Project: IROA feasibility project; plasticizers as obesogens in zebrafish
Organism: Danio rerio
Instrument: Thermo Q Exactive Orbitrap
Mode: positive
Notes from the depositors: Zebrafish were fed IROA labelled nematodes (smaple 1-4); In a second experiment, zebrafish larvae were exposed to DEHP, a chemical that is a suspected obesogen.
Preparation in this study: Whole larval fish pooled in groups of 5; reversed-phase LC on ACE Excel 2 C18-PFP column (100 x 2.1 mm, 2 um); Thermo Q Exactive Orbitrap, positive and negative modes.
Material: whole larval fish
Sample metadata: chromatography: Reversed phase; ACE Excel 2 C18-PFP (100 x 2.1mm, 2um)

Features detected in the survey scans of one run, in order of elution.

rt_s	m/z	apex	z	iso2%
60	120.077	6.3e4	-	-
60	177.039	5.4e4	-	-
61	83.022	2.4e5	-	-
61	217.068	5.8e4	-	-
61	102.535	5.2e4	-	-
61	175.107	1.6e5	1	-
61	104.045	5.0e4	-	-
61	188.175	4.7e4	-	-
62	276.118	5.1e4	-	-
62	129.102	3.2e5	1	-
62	147.112	2.8e5	1	-
62	117.102	1.7e5	-	-
62	121.072	7.9e4	-	-
63	172.976	1.9e5	1	-
63	208.996	1.6e5	-	-
63	152.055	1.5e5	-	-
63	306.997	1.1e5	-	-
63	126.017	8.7e4	-	-
63	117.012	8.0e4	-	-
63	105.002	7.5e4	-	-
63	131.000	6.3e4	-	-
63	190.986	3.5e5	1	-
63	229.974	2.6e5	1	7
63	218.981	2.2e5	1	-
63	135.029	1.5e5	-	-
63	214.002	1.3e5	-	-
63	140.005	1.2e5	-	-
63	107.504	1.1e5	-	-
63	88.039	1.0e5	-	-
63	178.993	8.0e4	-	-
63	116.034	7.8e4	-	-
63	114.007	7.1e4	-	-
63	232.012	5.4e4	-	-
63	106.050	5.6e4	-	-
63	189.122	5.1e4	-	-
63	148.060	1.7e5	-	-
63	137.023	1.1e5	-	-
63	102.021	4.9e4	-	-
64	295.095	1.5e5	-	-
64	216.072	1.7e5	-	-
64	199.062	1.1e5	2	-
64	282.038	7.6e4	-	-
64	315.167	5.3e4	-	-
64	189.023	2.4e5	2	-
64	111.039	1.3e5	-	-
64	101.527	1.3e5	-	-
64	175.071	9.7e4	-	-
64	108.536	9.4e4	-	-
64	95.060	6.1e4	-	-
64	417.149	1.7e5	1	-
64	180.077	3.2e5	1	-
64	89.023	1.6e5	-	-
64	82.052	8.9e4	-	-
65	156.076	3.0e5	-	-
65	152.082	2.5e5	-	-
65	136.526	1.4e5	-	-
65	113.060	5.8e4	-	-
65	289.023	3.2e5	1	-
65	304.994	1.7e5	1	-
65	140.023	1.1e5	-	-
65	173.044	9.2e4	-	-
65	236.043	8.9e4	-	-
65	149.028	6.8e4	-	-
65	193.989	6.6e4	-	-
65	127.039	6.0e4	-	-
65	162.533	4.9e4	-	-
65	80.050	4.8e4	-	-
65	138.599	4.8e4	-	-
65	142.525	4.0e5	-	-
65	171.025	1.9e5	2	-
65	173.164	1.8e5	1	-
65	326.074	1.7e5	2	-
65	232.030	1.1e5	2	-
65	150.512	8.7e4	-	-
65	244.558	7.4e4	-	-
65	162.019	4.8e4	-	-
65	204.063	4.7e4	-	-
65	141.054	3.6e5	1	-
65	169.049	2.3e5	1	-
65	233.050	1.8e5	2	-
65	126.066	1.6e5	-	-
65	159.517	1.2e5	-	-
65	222.096	7.9e4	-	-
65	153.528	7.5e4	-	-
65	155.034	7.3e4	-	-
65	493.086	4.8e4	-	-
66	131.017	1.3e5	-	-
66	79.520	1.2e5	-	-
66	152.547	7.0e4	-	-
66	303.986	6.6e4	-	-
66	143.027	5.4e4	-	-
66	143.542	5.3e4	-	-
66	145.097	4.9e4	-	-
66	431.114	6.9e4	-	-
66	322.149	4.7e4	-	-
66	243.027	5.1e4	-	-
66	102.055	1.3e5	-	-
66	142.048	8.1e4	-	-
67	119.084	2.1e5	-	-
67	285.084	2.1e5	1	-
67	245.112	1.4e5	1	-
67	202.039	7.0e4	-	-
67	162.050	5.3e4	-	-
67	236.149	4.7e4	-	-
67	258.130	4.8e4	-	-
67	120.076	4.7e4	-	-
67	121.072	4.7e4	-	-
68	159.076	1.9e5	-	-
68	187.071	1.1e5	-	-
68	79.519	9.4e4	-	-
68	196.100	8.1e4	-	-
68	85.028	5.2e4	-	-
68	255.096	3.5e5	1	-
68	123.055	1.1e5	-	-
68	434.118	8.8e4	-	-
68	92.522	1.9e5	-	-
68	90.503	5.0e4	-	-
69	74.097	2.5e5	-	-
69	131.034	1.9e5	-	-
69	146.520	1.7e5	-	-
69	325.043	1.6e5	1	-
69	124.079	1.4e5	1	-
69	199.021	1.0e5	-	-
69	194.066	9.0e4	-	-
69	158.029	8.5e4	-	-
69	240.987	8.3e4	-	-
69	137.515	8.2e4	-	-
69	102.003	5.8e4	-	-
69	219.972	5.3e4	-	-
69	113.023	4.9e4	-	-
69	162.973	2.7e5	-	-
69	116.005	1.8e5	-	-
69	149.023	1.5e5	-	-
69	100.014	9.8e4	-	-
69	180.984	8.8e4	1	-
69	176.128	8.6e4	-	-
69	178.945	8.4e4	-	-
69	107.000	7.6e4	-	-
69	88.506	7.2e4	-	-
69	106.517	7.0e4	-	-
69	137.001	6.7e4	-	-
69	149.044	6.1e4	-	-
69	116.977	5.8e4	-	-
69	151.084	5.8e4	-	-
69	80.021	2.0e5	-	-
69	139.054	1.9e5	-	-
69	127.513	1.0e5	-	-
70	129.102	4.0e5	1	-
70	130.590	1.0e5	-	-
70	203.150	6.7e4	-	-
70	121.096	1.0e5	-	-
70	260.171	1.2e5	-	-
70	145.097	7.7e4	-	-
70	123.103	6.5e4	-	-
70	128.070	5.7e4	-	-
70	176.103	5.4e4	-	-
70	244.128	1.7e5	-	-
70	173.092	6.7e4	-	-
70	268.112	6.0e4	-	-
70	122.014	5.1e4	-	-
71	205.118	3.1e5	1	-
71	236.110	7.8e4	1	-
71	177.024	5.1e4	-	-
71	187.107	3.7e5	1	-
71	152.002	2.6e5	1	-
71	159.113	1.8e5	1	-
71	110.975	1.7e5	-	-
71	190.964	1.6e5	-	-
71	155.028	1.5e5	2	-
71	219.018	1.3e5	-	-
71	110.012	1.1e5	-	-
71	203.114	1.1e5	-	-
71	185.985	9.7e4	-	-
71	119.519	9.2e4	-	-
71	176.029	7.6e4	-	-
71	201.620	7.1e4	-	-
71	106.525	5.1e4	-	-
72	188.022	4.1e5	1	-
72	170.012	4.1e5	1	-
72	94.515	2.9e5	-	-
72	128.986	2.2e5	-	-
72	115.530	1.7e5	-	-
72	165.007	1.5e5	-	-
72	170.977	9.5e4	-	-
72	104.022	9.0e4	-	-
72	201.006	6.8e4	-	-
72	130.602	6.6e4	-	-
72	126.536	5.0e4	-	-
72	260.072	5.0e4	-	-
72	193.001	4.1e5	1	-
72	128.023	3.7e5	-	-
72	135.003	2.3e5	-	-
72	146.996	2.0e5	1	-
72	265.023	1.4e5	-	-
72	130.086	1.1e5	-	-
72	216.017	1.0e5	-	-
72	237.028	9.6e4	-	-
72	188.987	8.0e4	-	-
72	112.526	7.7e4	-	-
72	92.026	7.1e4	-	-
72	85.510	6.4e4	-	-
72	128.950	5.9e4	-	-
72	139.531	5.6e4	-	-
72	155.043	5.4e4	-	-
72	98.512	1.9e5	-	-
72	133.061	1.1e5	-	-
72	176.092	5.5e4	-	-
72	219.098	1.2e5	-	-
72	515.143	6.9e4	2	-
72	277.102	5.4e4	-	-
73	212.102	2.2e5	1	-
74	142.041	4.1e5	-	-
74	141.066	1.9e5	1	-
74	329.080	1.3e5	-	-
74	88.521	5.9e4	-	-
74	142.543	5.4e4	-	-
74	131.081	4.9e4	-	-
75	143.040	6.6e4	-	-
75	189.123	7.9e4	-	-
76	189.087	9.1e4	-	-
76	169.013	5.0e4	-	-
76	201.039	1.0e5	-	-
76	164.994	5.4e4	-	-
76	159.113	1.9e5	1	-
77	82.537	2.1e5	-	-
77	244.129	1.5e5	-	-
77	145.035	1.3e5	-	-
77	236.110	7.0e4	1	-
77	273.154	5.2e4	-	-
77	102.535	4.9e4	-	-
77	115.050	1.9e5	-	-
77	233.112	5.4e4	-	-
77	211.002	5.3e4	-	-
78	162.998	3.2e5	-	-
78	120.024	1.9e5	-	-
78	308.064	4.9e4	-	-
78	227.086	2.9e5	1	-
78	90.020	6.8e4	-	-
78	112.050	5.5e4	-	-
78	233.124	1.0e5	-	-
79	124.039	3.6e5	1	-
79	162.076	5.1e4	-	-
80	180.990	9.5e4	-	-
81	126.026	1.6e5	-	-
81	114.518	9.8e4	-	-
81	245.112	9.1e4	1	-
82	148.019	8.1e4	-	-
82	90.977	1.1e5	-	-
82	120.077	5.8e4	-	-
83	183.988	8.8e4	-	-
84	255.028	5.7e4	-	-
84	125.515	3.2e5	-	-
84	130.050	1.5e5	1	-
84	137.525	9.9e4	-	-
84	232.012	9.8e4	-	-
84	213.018	9.6e4	-	-
84	146.029	7.7e4	-	-
84	134.520	7.2e4	-	-
84	116.510	6.9e4	-	-
85	195.029	9.5e4	2	-
85	190.002	7.9e4	-	-
85	116.034	7.2e4	-	-
85	88.039	1.2e5	-	-
86	82.026	1.2e5	-	-
86	155.016	6.0e4	-	-
86	167.041	2.8e5	2	-
86	144.038	1.3e5	-	-
86	79.520	9.8e4	-	-
86	107.070	7.6e4	-	-
86	246.043	7.1e4	-	-
86	124.097	6.6e4	-	-
86	136.062	1.2e5	-	-
87	333.074	1.6e5	1	-
87	291.117	9.0e4	1	-
87	153.053	2.0e5	-	-
87	197.114	5.5e4	-	-
87	190.013	2.6e5	1	-
87	198.062	5.6e4	-	-
88	150.078	1.1e5	-	-
89	173.092	5.6e4	-	-
92	308.089	1.8e5	1	-
93	130.098	9.4e4	-	-
94	223.987	5.8e4	-	-
94	124.063	4.2e5	1	-
94	333.074	2.3e5	1	-
94	266.073	1.6e5	1	-
94	167.041	1.3e5	2	-
94	246.043	1.1e5	1	-
94	155.016	8.1e4	-	-
94	383.153	6.6e4	1	-
94	282.048	5.1e4	-	-
95	165.044	2.9e5	2	-
95	142.041	1.2e5	-	-
95	146.092	9.9e4	-	-
95	212.103	6.2e4	-	-
96	210.076	2.7e5	1	-
98	115.039	2.5e5	1	5
98	129.055	1.0e5	-	-
98	324.059	9.9e4	1	-
98	114.531	5.8e4	-	-
98	197.012	4.8e4	-	-
98	113.060	2.6e5	1	-
100	125.032	1.6e5	-	-
101	103.050	1.4e5	-	-
101	162.076	7.3e4	-	-
102	89.071	8.6e4	-	-
103	214.517	2.6e5	2	-
103	371.036	8.8e4	1	-
103	118.123	5.0e4	-	-
103	222.503	7.3e4	2	-
105	115.520	4.9e4	-	-
105	109.029	8.8e4	-	-
105	84.045	7.6e4	-	-
105	100.023	6.4e4	-	-
105	111.531	6.4e4	-	-
105	155.031	6.3e4	-	-
105	120.536	6.1e4	-	-
105	143.539	5.9e4	-	-
105	152.031	2.9e5	-	-
105	134.534	2.5e5	-	-
105	331.159	2.2e5	1	-
105	323.143	1.1e5	1	-
105	123.026	6.6e4	-	-
106	185.030	2.7e5	1	-
106	270.998	1.5e5	1	-
106	252.988	1.2e5	-	-
106	170.032	1.2e5	-	-
106	191.017	7.1e4	-	-
106	162.024	5.4e4	-	-
107	142.025	5.0e4	-	-
107	364.065	2.1e5	1	-
109	203.018	5.8e4	-	-
109	290.134	5.1e4	-	-
109	121.072	1.3e5	-	-
109	361.182	8.0e4	-	-
109	176.998	6.8e4	-	-
109	136.039	4.9e4	-	-
110	293.999	2.8e5	1	10
110	126.514	8.4e4	-	-
110	278.027	7.2e4	-	-
110	180.040	5.3e4	-	-
110	283.007	2.9e5	-	-
110	116.024	2.3e5	-	-
110	317.051	2.0e5	1	-
110	133.032	1.6e5	-	-
110	419.083	1.5e5	-	-
110	237.010	1.5e5	-	-
110	255.011	1.2e5	-	-
110	215.078	9.7e4	-	-
110	226.014	9.1e4	1	-
110	137.015	8.6e4	-	-
110	244.112	8.5e4	-	-
110	128.009	8.5e4	-	-
110	146.020	7.1e4	-	-
110	247.998	6.6e4	-	-
110	157.027	5.9e4	-	-
110	269.017	5.2e4	-	-
110	158.031	4.7e4	-	-
110	435.047	1.5e5	-	-
110	243.018	1.0e5	-	-
110	149.024	9.7e4	-	-
110	72.007	8.4e4	-	-
110	194.524	7.8e4	-	-
110	140.534	7.5e4	-	-
110	151.042	6.8e4	-	-
110	217.526	5.9e4	1	-
110	232.076	5.8e4	-	-
110	297.971	5.4e4	-	-
111	237.000	6.8e4	-	-
111	345.124	4.8e4	1	-
111	236.110	2.6e5	1	-
111	353.143	8.9e4	-	-
111	233.092	5.9e4	1	-
111	243.126	5.3e4	-	-
112	128.107	5.6e4	-	-
112	168.065	2.7e5	1	-
112	150.055	7.1e4	-	-
112	160.061	9.3e4	-	-
116	102.034	4.0e5	-	-
116	175.107	9.2e4	1	-
117	252.075	1.9e5	1	-
117	139.050	4.0e5	1	-
117	276.107	4.9e4	1	-
118	182.104	3.5e5	1	-
118	183.051	1.7e5	-	-
118	273.084	1.5e5	-	-
118	117.519	7.5e4	-	-
118	160.024	5.0e4	-	-
118	138.043	3.6e5	-	-
118	175.002	2.9e5	-	-
118	139.061	5.1e4	-	-
118	126.524	1.7e5	-	-
119	220.998	1.0e5	-	-
120	92.522	1.8e5	-	-
120	118.026	8.1e4	-	-
121	116.053	3.5e5	-	-
124	117.055	8.9e4	-	-
124	79.022	4.9e4	-	-
130	244.129	9.4e4	-	-
130	112.050	2.6e5	1	-
